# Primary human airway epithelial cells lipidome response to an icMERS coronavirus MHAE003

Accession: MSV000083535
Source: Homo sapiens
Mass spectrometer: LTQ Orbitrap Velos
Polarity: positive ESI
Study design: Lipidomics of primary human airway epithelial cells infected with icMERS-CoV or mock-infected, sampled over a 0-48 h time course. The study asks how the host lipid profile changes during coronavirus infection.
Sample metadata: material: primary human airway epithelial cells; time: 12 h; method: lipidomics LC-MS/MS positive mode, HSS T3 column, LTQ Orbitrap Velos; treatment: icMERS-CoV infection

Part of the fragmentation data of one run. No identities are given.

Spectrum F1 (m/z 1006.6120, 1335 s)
large, > 40 %:
271.0825
medium, 10–40 %:
957.8082, 571.5560, 685.5871, 385.3757, 229.1112, 457.5391, 499.4625, 801.8124, 956.5708

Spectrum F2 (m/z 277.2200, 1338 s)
large, > 40 %:
165.1725, 137.1709, 135.1713
medium, 10–40 %:
149.1317, 151.0936, 163.1157, 179.1877
small, ≤ 10 %:
205.2148, 71.0965, 231.2277

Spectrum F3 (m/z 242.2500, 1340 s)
large, > 40 %:
224.2158, 225.2730, 128.0897
medium, 10–40 %:
196.2406, 137.0877, 163.8641
small, ≤ 10 %:
226.0640, 167.9919, 145.1608, 107.9689

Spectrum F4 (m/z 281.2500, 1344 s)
large, > 40 %:
263.3199, 264.3306
medium, 10–40 %:
197.2490, 183.1824
small, ≤ 10 %:
137.1783, 151.1939, 123.1520, 211.2583, 225.2496, 155.1679

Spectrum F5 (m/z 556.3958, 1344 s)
large, > 40 %:
104.1069, 556.3960
medium, 10–40 %:
184.0730

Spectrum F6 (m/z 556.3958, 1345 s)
large, > 40 %:
539.5959, 538.5718, 497.6085
medium, 10–40 %:
371.4131, 537.6171, 511.6232, 521.5335, 498.5886, 470.7356, 496.5010

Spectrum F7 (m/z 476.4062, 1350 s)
large, > 40 %:
476.4058
medium, 10–40 %:
364.2808
small, ≤ 10 %:
365.2838, 321.2749, 209.1502, 235.1661

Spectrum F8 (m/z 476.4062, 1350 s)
large, > 40 %:
364.4253
medium, 10–40 %:
365.4002
small, ≤ 10 %:
209.2249, 235.2965

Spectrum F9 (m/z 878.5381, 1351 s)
large, > 40 %:
861.7018
medium, 10–40 %:
860.5846, 820.7311, 846.8906
small, ≤ 10 %:
679.7777, 843.7761, 832.5754, 817.7374, 441.3461, 815.6379

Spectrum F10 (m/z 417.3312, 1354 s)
large, > 40 %:
399.4369
medium, 10–40 %:
361.3618, 177.0862, 353.8161, 400.3968, 355.4177, 371.4144
small, ≤ 10 %:
357.4071, 375.4120, 229.2152

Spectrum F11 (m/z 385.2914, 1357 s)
large, > 40 %:
367.4054
medium, 10–40 %:
368.3187, 325.3477, 217.1357, 329.3591
small, ≤ 10 %:
327.3348, 301.3076, 353.3667, 263.3184, 255.2649

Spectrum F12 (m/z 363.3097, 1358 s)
large, > 40 %:
345.3905, 149.1076, 271.3307, 167.1190
medium, 10–40 %:
253.2591, 131.0873, 327.3728, 133.1072, 289.3093
small, ≤ 10 %:
115.0930

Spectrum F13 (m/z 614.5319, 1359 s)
large, > 40 %:
597.6725, 415.4276, 596.7034, 476.5106
medium, 10–40 %:
357.2254, 503.6763, 599.7809, 363.4217, 551.6818, 606.2397

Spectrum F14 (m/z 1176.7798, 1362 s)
large, > 40 %:
309.2778, 227.1998, 171.1374
medium, 10–40 %:
133.0855
small, ≤ 10 %:
99.0438, 155.0698, 111.0434

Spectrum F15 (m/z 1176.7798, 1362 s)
large, > 40 %:
1160.0662
medium, 10–40 %:
1159.1903
small, ≤ 10 %:
851.7445, 1160.7794, 1072.1074

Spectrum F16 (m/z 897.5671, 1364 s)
large, > 40 %:
116.1067
medium, 10–40 %:
421.2078, 498.2245, 207.9978, 600.1718, 499.2300, 417.2373, 422.2128, 123.1161, 601.1741

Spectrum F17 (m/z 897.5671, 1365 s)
large, > 40 %:
460.4090
medium, 10–40 %:
417.3541
small, ≤ 10 %:
836.7699, 879.5887, 880.5607

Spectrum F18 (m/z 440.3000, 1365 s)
large, > 40 %:
440.3039, 268.2903, 422.2918, 266.2837, 286.3006, 267.2869
medium, 10–40 %:
284.2937, 285.2974, 366.2661
small, ≤ 10 %:
420.2878

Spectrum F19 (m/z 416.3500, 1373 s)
large, > 40 %:
398.6505, 361.4211, 177.0757
medium, 10–40 %:
371.3453, 380.4029, 286.2847, 359.4063
small, ≤ 10 %:
209.9481, 166.0256, 341.2520

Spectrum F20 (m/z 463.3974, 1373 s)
large, > 40 %:
463.4003, 351.2732
medium, 10–40 %:
309.2752
small, ≤ 10 %:
197.1504, 405.3324, 140.1065, 391.3530

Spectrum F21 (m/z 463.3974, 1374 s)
large, > 40 %:
446.3845, 419.5025, 352.3889, 420.4471
medium, 10–40 %:
427.4758, 407.4264, 431.4756, 421.4227, 355.7214, 277.3281

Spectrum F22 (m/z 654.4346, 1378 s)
large, > 40 %:
341.2885, 609.4946, 553.4835
medium, 10–40 %:
285.1947
small, ≤ 10 %:
636.6976, 309.3222, 596.7447, 552.8162, 637.5511, 342.0975

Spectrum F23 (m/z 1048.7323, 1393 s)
large, > 40 %:
1031.8868, 309.3859
small, ≤ 10 %:
441.4333, 353.3788, 335.3733, 723.6681, 485.4612, 1032.5057

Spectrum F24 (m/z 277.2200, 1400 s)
large, > 40 %:
175.1805
medium, 10–40 %:
175.8072
small, ≤ 10 %:
135.1697, 137.1831, 151.1047, 165.2074

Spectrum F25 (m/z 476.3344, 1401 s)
large, > 40 %:
363.2729, 364.2788, 420.2002, 321.2751
medium, 10–40 %:
195.1375, 402.1900, 364.1379, 460.3751, 346.1279, 209.1502

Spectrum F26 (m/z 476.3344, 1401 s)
large, > 40 %:
459.4647, 420.3555
medium, 10–40 %:
403.4277, 363.4237, 419.4076, 457.5618
small, ≤ 10 %:
460.5646

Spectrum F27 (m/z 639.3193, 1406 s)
large, > 40 %:
611.5684
medium, 10–40 %:
583.5018, 369.3569
small, ≤ 10 %:
621.5012, 433.3439, 581.6421

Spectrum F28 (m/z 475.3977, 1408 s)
large, > 40 %:
363.4367
medium, 10–40 %:
419.4442, 364.0688
small, ≤ 10 %:
209.2424

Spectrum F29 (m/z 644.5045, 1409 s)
large, > 40 %:
644.5063, 532.3826
medium, 10–40 %:
583.5155, 446.3177, 558.4429, 490.3840, 460.4113, 445.3148
small, ≤ 10 %:
489.3769, 140.1067

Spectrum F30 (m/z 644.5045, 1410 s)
large, > 40 %:
532.5537
medium, 10–40 %:
583.7290, 558.6275, 531.5858, 598.7366
small, ≤ 10 %:
491.5831, 614.7039, 490.5591, 489.5593, 588.6084

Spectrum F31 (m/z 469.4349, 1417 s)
large, > 40 %:
451.5182, 452.5090, 437.5025
medium, 10–40 %:
409.4396, 423.4937, 413.4915, 393.4543
small, ≤ 10 %:
406.4194, 427.6631, 343.4182

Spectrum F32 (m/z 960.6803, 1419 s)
large, > 40 %:
943.9232
medium, 10–40 %:
943.2324
small, ≤ 10 %:
353.4162, 441.4329, 335.4101, 635.5977

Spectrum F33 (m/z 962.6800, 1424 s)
large, > 40 %:
309.2779, 310.2813
medium, 10–40 %:
311.2842, 133.0855
small, ≤ 10 %:
134.0891, 283.2640, 106.9154, 881.8068, 132.9628

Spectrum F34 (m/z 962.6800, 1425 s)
large, > 40 %:
944.8981, 945.9174
medium, 10–40 %:
309.3634, 310.3701
small, ≤ 10 %:
311.3658, 354.4274

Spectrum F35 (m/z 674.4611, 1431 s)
large, > 40 %:
601.4348, 657.3939, 545.5040
medium, 10–40 %:
639.6346, 583.5281
small, ≤ 10 %:
544.6848, 655.8690, 602.3135, 658.1992, 527.5537

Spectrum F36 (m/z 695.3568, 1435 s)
large, > 40 %:
677.6423, 678.7123
medium, 10–40 %:
686.5446, 542.9670, 184.2202, 637.1853, 594.6619, 195.1570, 638.5997, 456.8599

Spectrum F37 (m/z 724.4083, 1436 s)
large, > 40 %:
706.6915, 625.8398, 626.8307, 637.5997, 690.6598, 689.8472, 707.8229, 675.7615
medium, 10–40 %:
694.5355, 716.2864

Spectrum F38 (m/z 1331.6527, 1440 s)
large, > 40 %:
1013.8792, 1246.3054, 1051.4368, 1309.7179, 702.8756, 858.6342
medium, 10–40 %:
662.6053, 961.5967, 1285.2618, 464.2733

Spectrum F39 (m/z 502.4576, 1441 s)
large, > 40 %:
390.4695, 363.4472
small, ≤ 10 %:
391.3941

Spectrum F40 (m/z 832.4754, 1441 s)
large, > 40 %:
814.8436, 745.7887, 355.2877, 195.2061
medium, 10–40 %:
815.8796, 281.2859, 792.1750, 659.5608, 772.9329, 647.8972

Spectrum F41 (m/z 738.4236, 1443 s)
large, > 40 %:
639.5135, 283.3484, 638.5178, 720.6576
medium, 10–40 %:
637.5461, 721.7695, 650.9482, 703.8971, 678.7106, 259.2876

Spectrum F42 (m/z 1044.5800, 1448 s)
large, > 40 %:
1027.8271
medium, 10–40 %:
1010.0428
small, ≤ 10 %:
877.8054, 726.5360, 741.6864, 1026.3121, 1009.3053, 759.6812, 1012.8250, 1028.4672

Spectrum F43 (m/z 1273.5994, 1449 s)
large, > 40 %:
637.5072
medium, 10–40 %:
581.4390, 525.3992
small, ≤ 10 %:
638.3164

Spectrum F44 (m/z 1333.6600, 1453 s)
large, > 40 %:
1315.7981, 1317.1046, 1249.1710, 903.8131, 739.4706, 1294.0847, 1245.2512, 518.5696
medium, 10–40 %:
1022.4021, 480.9520

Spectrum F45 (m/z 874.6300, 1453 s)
large, > 40 %:
310.2812, 309.2780, 311.2843
medium, 10–40 %:
133.0855
small, ≤ 10 %:
134.0890, 177.1117

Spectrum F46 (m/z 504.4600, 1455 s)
large, > 40 %:
391.4760
medium, 10–40 %:
392.4576
small, ≤ 10 %:
461.4442

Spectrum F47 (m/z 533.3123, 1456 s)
large, > 40 %:
420.4695, 515.6281
medium, 10–40 %:
421.4686, 419.4759, 516.6958
small, ≤ 10 %:
514.5826, 473.3492, 524.3536, 475.5028, 477.4357

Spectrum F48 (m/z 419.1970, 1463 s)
large, > 40 %:
363.3268, 401.4090
medium, 10–40 %:
345.2946
small, ≤ 10 %:
364.2386, 400.7001, 402.0484, 362.7039

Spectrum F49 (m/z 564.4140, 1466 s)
large, > 40 %:
508.5766
medium, 10–40 %:
546.6425
small, ≤ 10 %:
481.6956, 509.1987, 424.5136, 547.6702

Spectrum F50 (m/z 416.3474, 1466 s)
large, > 40 %:
398.4613, 399.3966
medium, 10–40 %:
371.4603, 370.3831
small, ≤ 10 %:
353.3817, 339.3620, 247.2594, 360.3275, 342.2368, 352.3529

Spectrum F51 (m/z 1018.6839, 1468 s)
large, > 40 %:
309.3362
medium, 10–40 %:
353.3828, 1001.9003
small, ≤ 10 %:
441.4849, 335.4069

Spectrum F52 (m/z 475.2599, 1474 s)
large, > 40 %:
419.1967, 363.1347, 401.1863
medium, 10–40 %:
345.1241, 307.0718
small, ≤ 10 %:
289.0611, 269.0934, 475.2627, 239.1633, 363.2723

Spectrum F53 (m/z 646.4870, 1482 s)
large, > 40 %:
534.5260
medium, 10–40 %:
631.6550, 599.6765, 541.6429
small, ≤ 10 %:
492.5156, 422.4781, 535.4863, 574.6429

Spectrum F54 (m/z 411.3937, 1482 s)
large, > 40 %:
355.2012, 99.0916, 149.0589, 95.0856, 123.1170, 109.1006, 97.1007, 217.0172, 219.8772, 260.8678

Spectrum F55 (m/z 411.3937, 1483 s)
large, > 40 %:
393.4802
medium, 10–40 %:
355.3484, 375.4564, 392.4825, 351.3670, 369.2958
small, ≤ 10 %:
217.1660, 335.3930, 327.3713, 352.4262

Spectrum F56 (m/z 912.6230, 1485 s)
large, > 40 %:
227.2571, 895.7975
medium, 10–40 %:
227.8691
small, ≤ 10 %:
894.6891, 487.3861, 531.5537, 431.3861

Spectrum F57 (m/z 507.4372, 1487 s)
large, > 40 %:
283.3399
medium, 10–40 %:
448.4955, 447.5192, 489.5807, 396.4539
small, ≤ 10 %:
490.5378, 284.0941, 449.4521, 451.4571

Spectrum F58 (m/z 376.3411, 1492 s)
large, > 40 %:
131.1289
medium, 10–40 %:
113.1106, 358.4141, 83.0957
small, ≤ 10 %:
359.4188, 97.1338, 302.3705, 341.3907, 137.1462

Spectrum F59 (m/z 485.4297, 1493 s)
large, > 40 %:
467.5561
medium, 10–40 %:
468.4810, 440.6536, 427.4828, 429.4223, 425.5047, 466.6577, 449.6899
small, ≤ 10 %:
359.4428, 373.4460

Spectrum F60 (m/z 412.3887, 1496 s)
large, > 40 %:
357.3713, 367.2668, 377.4555, 396.4507, 354.4036, 99.1287, 368.3749, 301.3395
medium, 10–40 %:
381.3926, 313.3060

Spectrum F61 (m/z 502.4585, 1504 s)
large, > 40 %:
485.5208
medium, 10–40 %:
391.3794, 483.9198, 251.2590, 417.4876, 442.4450
small, ≤ 10 %:
494.0067, 444.5413, 456.7396, 466.6642

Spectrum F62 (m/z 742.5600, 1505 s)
large, > 40 %:
310.2814, 309.2783, 311.2845
medium, 10–40 %:
133.0856
small, ≤ 10 %:
283.2625, 134.0889, 177.1117

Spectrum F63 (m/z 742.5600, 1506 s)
large, > 40 %:
725.7379
medium, 10–40 %:
310.3783, 309.3674, 724.9449, 311.3532

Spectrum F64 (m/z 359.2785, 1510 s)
large, > 40 %:
341.4089
medium, 10–40 %:
247.1790, 158.1280, 233.2280, 159.1685, 301.3740, 275.2606, 135.1326, 299.3383, 116.1303

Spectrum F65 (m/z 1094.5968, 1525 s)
large, > 40 %:
777.6173, 909.7107, 625.5670
medium, 10–40 %:
493.3857, 341.3177
small, ≤ 10 %:
1077.0262, 569.5256, 1009.4990, 778.7816

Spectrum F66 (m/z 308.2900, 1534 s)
large, > 40 %:
290.3618
medium, 10–40 %:
291.3607
small, ≤ 10 %:
164.0941, 236.2984, 124.1406, 238.7332, 139.1349, 196.2386, 193.1942, 165.1268

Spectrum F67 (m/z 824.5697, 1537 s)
large, > 40 %:
807.7946, 171.2088
small, ≤ 10 %:
806.6871, 487.5106, 431.4469, 531.6376, 475.4862

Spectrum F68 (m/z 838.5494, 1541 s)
large, > 40 %:
821.7880
medium, 10–40 %:
569.7134, 820.7329, 751.7928, 653.8649
small, ≤ 10 %:
613.6688, 779.9431, 208.1148, 631.8770, 740.9432

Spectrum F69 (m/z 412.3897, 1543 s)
large, > 40 %:
394.4832, 395.4429
medium, 10–40 %:
356.3673, 365.4327, 371.3424
small, ≤ 10 %:
355.4050, 368.4466, 217.1026, 377.4546, 357.3946

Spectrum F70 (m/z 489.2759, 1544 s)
large, > 40 %:
433.3921
medium, 10–40 %:
471.4814, 415.3721
small, ≤ 10 %:
359.3077

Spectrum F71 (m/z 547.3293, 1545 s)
large, > 40 %:
529.5789, 487.4528
medium, 10–40 %:
528.7590, 488.4708, 530.5522, 503.4819, 489.5087, 485.4464
small, ≤ 10 %:
511.6601, 501.5928

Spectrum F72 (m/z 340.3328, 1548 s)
large, > 40 %:
305.7032, 268.2123, 313.1817, 243.8978
medium, 10–40 %:
299.2502, 179.1918, 325.3063, 228.2612, 109.1395, 196.1086

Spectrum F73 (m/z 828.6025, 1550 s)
large, > 40 %:
227.2488
medium, 10–40 %:
475.4798, 811.8481, 171.1256
small, ≤ 10 %:
810.8206, 741.6697, 359.3842, 303.3036, 271.2605

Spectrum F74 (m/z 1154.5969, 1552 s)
large, > 40 %:
1137.9640
medium, 10–40 %:
1136.8152, 1067.8959, 898.7997, 1069.6807, 1087.0660, 1083.3760, 450.3892, 684.3619
small, ≤ 10 %:
875.9248

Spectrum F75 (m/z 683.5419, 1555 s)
large, > 40 %:
369.1813, 627.2824
medium, 10–40 %:
543.1884, 313.1190, 599.2501, 571.2211, 181.0254, 283.1083, 259.1088
small, ≤ 10 %:
655.3140

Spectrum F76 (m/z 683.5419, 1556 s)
large, > 40 %:
627.5047
medium, 10–40 %:
628.5704, 429.2502
small, ≤ 10 %:
369.3397, 571.4069, 607.7424, 647.7764, 665.8740, 666.6578

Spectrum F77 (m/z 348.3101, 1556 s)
large, > 40 %:
331.3905, 151.1269
medium, 10–40 %:
152.1895, 133.1223, 313.3549, 154.0831, 263.2658
small, ≤ 10 %:
339.2596, 134.9415, 165.0911

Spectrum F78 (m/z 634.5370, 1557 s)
large, > 40 %:
616.6370, 617.6277
medium, 10–40 %:
589.6764
small, ≤ 10 %:
574.7551, 560.7236, 575.7554, 625.9218, 571.5020, 618.3416, 522.6369

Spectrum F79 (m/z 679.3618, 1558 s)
large, > 40 %:
184.0516
medium, 10–40 %:
661.6885, 662.6779, 661.0226
small, ≤ 10 %:
184.9466, 621.6506, 623.6056, 567.5406, 633.1514, 643.6778

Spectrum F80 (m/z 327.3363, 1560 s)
large, > 40 %:
310.3270, 251.0501, 243.2228, 215.2208
medium, 10–40 %:
295.3504, 252.1526, 139.1026, 117.1117, 175.1898, 193.2020

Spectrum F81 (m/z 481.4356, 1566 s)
large, > 40 %:
463.5430
medium, 10–40 %:
435.7117, 425.4597
small, ≤ 10 %:
424.4985, 436.6657, 197.2089, 434.7946, 472.3021

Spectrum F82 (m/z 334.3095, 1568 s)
large, > 40 %:
334.3068, 306.3145
medium, 10–40 %:
180.1741, 194.1898, 95.0854, 109.1010, 138.1273, 124.1118
small, ≤ 10 %:
127.1113, 155.1426

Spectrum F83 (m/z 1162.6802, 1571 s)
large, > 40 %:
227.2005, 199.1683, 228.2033
medium, 10–40 %:
200.1715, 517.8180, 941.8868, 469.2062, 823.7971, 219.0736, 1104.0414

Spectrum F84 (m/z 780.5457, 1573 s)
large, > 40 %:
763.7919
medium, 10–40 %:
763.0319
small, ≤ 10 %:
721.8398, 431.4565, 487.5025, 531.6107, 475.5738

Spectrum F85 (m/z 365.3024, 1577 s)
large, > 40 %:
97.0826, 253.3117, 151.1784
medium, 10–40 %:
207.2601, 225.2555, 281.2846, 289.3604, 179.2066, 177.2272, 245.3036

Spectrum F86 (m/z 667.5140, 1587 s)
large, > 40 %:
580.4089, 496.3522
medium, 10–40 %:
524.3460, 667.5177
small, ≤ 10 %:
543.4001, 376.2611, 184.0726, 440.2891, 555.2441

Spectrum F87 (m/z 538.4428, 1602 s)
large, > 40 %:
426.5005, 521.4595, 520.7510
medium, 10–40 %:
505.3041
small, ≤ 10 %:
314.2939, 283.1754, 281.1989, 493.6563, 492.6537

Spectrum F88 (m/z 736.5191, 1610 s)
large, > 40 %:
227.2745, 719.7260
medium, 10–40 %:
171.1888
small, ≤ 10 %:
718.8635, 431.3631, 487.4891

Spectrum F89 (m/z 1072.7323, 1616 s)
large, > 40 %:
227.2421, 1055.9757
medium, 10–40 %:
227.9042, 1055.0471
small, ≤ 10 %:
987.9336, 359.4329, 331.3523, 243.2491, 591.6360, 271.3018

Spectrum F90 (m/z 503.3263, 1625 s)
large, > 40 %:
377.3369
medium, 10–40 %:
485.5744, 251.1926
small, ≤ 10 %:
378.0020

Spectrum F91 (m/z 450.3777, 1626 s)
large, > 40 %:
433.5054, 432.5059
small, ≤ 10 %:
405.4688, 392.4478, 394.3747, 414.4776

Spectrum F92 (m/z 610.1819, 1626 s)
large, > 40 %:
355.0692
medium, 10–40 %:
285.0091, 221.0838, 299.0612, 239.0944, 149.0446, 310.2814, 281.0506
small, ≤ 10 %:
415.0357, 400.9837

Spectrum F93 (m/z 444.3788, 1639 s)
large, > 40 %:
426.4796, 427.5094
medium, 10–40 %:
399.4459, 388.3992, 398.4442, 409.3298
small, ≤ 10 %:
380.8732, 386.4297, 428.2591, 318.3947

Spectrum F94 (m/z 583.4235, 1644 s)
large, > 40 %:
565.6751, 498.5739, 566.6934
medium, 10–40 %:
564.8602, 519.7579, 499.5909, 523.5865, 525.7405, 527.4949, 537.6406

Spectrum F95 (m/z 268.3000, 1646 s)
large, > 40 %:
250.2776
medium, 10–40 %:
138.1702, 170.1204
small, ≤ 10 %:
136.8224, 100.1298, 222.0436, 151.0198, 113.8546, 165.1451, 170.7939

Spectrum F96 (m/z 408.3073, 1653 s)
large, > 40 %:
250.3060, 406.4980
medium, 10–40 %:
249.3159, 220.2577, 251.0297
small, ≤ 10 %:
294.3455, 267.3326

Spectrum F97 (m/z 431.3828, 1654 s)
large, > 40 %:
244.1868, 245.2646
medium, 10–40 %:
174.2040, 173.2065, 228.2735, 415.4130, 229.2795, 387.3213, 209.2650, 163.1647

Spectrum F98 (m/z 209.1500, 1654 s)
large, > 40 %:
191.1904, 173.1841
medium, 10–40 %:
149.1653, 192.1201
small, ≤ 10 %:
81.1139, 147.1293, 166.1934, 125.1544, 111.1034, 153.1301

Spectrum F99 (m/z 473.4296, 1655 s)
large, > 40 %:
455.4480, 417.3557, 244.2147
medium, 10–40 %:
456.3767, 173.2193, 441.4590
small, ≤ 10 %:
123.1234, 415.5005, 437.5036, 445.5122

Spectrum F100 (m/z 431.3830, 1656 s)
large, > 40 %:
244.1714
medium, 10–40 %:
173.1866, 228.2466
small, ≤ 10 %:
209.2123, 163.1495, 226.2003, 386.2540, 227.2200, 208.2193

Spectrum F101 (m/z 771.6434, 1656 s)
large, > 40 %:
753.9795, 574.0392, 665.6639, 686.3861, 736.9080, 511.5188, 763.4111
medium, 10–40 %:
754.7468, 739.9824, 726.8149

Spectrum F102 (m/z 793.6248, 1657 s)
large, > 40 %:
775.7539
medium, 10–40 %:
581.6102, 580.5676, 743.7881, 695.8501, 675.7134, 750.7686, 761.7916, 776.7776, 734.8098

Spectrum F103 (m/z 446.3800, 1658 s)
large, > 40 %:
430.2937, 429.4452
medium, 10–40 %:
346.4235, 372.8322
small, ≤ 10 %:
320.6559, 388.7386, 317.7126, 437.9791, 264.2460, 342.2729

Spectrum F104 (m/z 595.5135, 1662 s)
large, > 40 %:
511.5531, 510.4588
medium, 10–40 %:
577.6314, 578.4860, 535.6249, 413.5077, 537.7163
small, ≤ 10 %:
563.6552, 493.5469, 521.6520

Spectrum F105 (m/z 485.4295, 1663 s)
large, > 40 %:
244.2158, 467.5669, 100.1368
medium, 10–40 %:
173.1809, 228.2564, 468.5690, 449.5096
small, ≤ 10 %:
191.2115, 429.4858, 425.5104

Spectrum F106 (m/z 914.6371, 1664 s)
large, > 40 %:
897.8239
small, ≤ 10 %:
898.4963

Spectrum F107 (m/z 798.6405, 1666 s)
large, > 40 %:
780.7194, 781.7767
medium, 10–40 %:
739.9235, 739.0983, 740.8121, 542.3314, 626.7458, 409.4205, 699.7031, 752.6707

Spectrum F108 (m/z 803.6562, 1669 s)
large, > 40 %:
413.4658, 785.6337
medium, 10–40 %:
618.8893, 210.2186, 645.9849, 701.3541, 786.7982, 740.8065, 743.5686, 662.9183

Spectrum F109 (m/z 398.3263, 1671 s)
large, > 40 %:
381.4664
small, ≤ 10 %:
382.2158

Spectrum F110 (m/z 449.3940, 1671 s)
large, > 40 %:
295.3179, 294.3145, 449.3959
small, ≤ 10 %:
337.2694, 351.3223, 109.1008

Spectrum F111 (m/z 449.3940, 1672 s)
large, > 40 %:
337.3812
medium, 10–40 %:
413.5089, 393.4575, 417.5062, 432.4741, 225.1833, 430.6520
small, ≤ 10 %:
296.3046, 404.4464, 123.1254

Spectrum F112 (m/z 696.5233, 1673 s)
large, > 40 %:
171.1553, 679.6865
medium, 10–40 %:
678.7806, 171.8065
small, ≤ 10 %:
359.4143, 413.4643, 303.3250, 638.7092, 633.6633, 636.7765

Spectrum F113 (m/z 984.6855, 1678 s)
large, > 40 %:
227.2494
medium, 10–40 %:
967.9562, 199.1941
small, ≤ 10 %:
967.0747, 227.9203, 331.3597, 503.5052, 359.3511, 531.5852

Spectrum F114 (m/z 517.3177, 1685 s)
large, > 40 %:
499.6684
medium, 10–40 %:
391.4458, 498.7530, 377.4038, 500.5678, 509.0506, 461.4965, 459.5592, 481.6718, 473.7882

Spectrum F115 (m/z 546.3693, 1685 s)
large, > 40 %:
459.4188, 529.5762, 528.6376
medium, 10–40 %:
527.6395, 486.5088, 483.4610, 485.3850, 511.6561
small, ≤ 10 %:
461.5630, 501.5890

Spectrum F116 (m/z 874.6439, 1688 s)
large, > 40 %:
857.8835
medium, 10–40 %:
689.8881
small, ≤ 10 %:
856.8591, 443.4706

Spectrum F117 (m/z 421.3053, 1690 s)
large, > 40 %:
403.4842
medium, 10–40 %:
385.4527
small, ≤ 10 %:
375.3903, 404.4472, 193.0266, 269.2912, 299.3373

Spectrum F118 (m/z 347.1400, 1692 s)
large, > 40 %:
291.2401
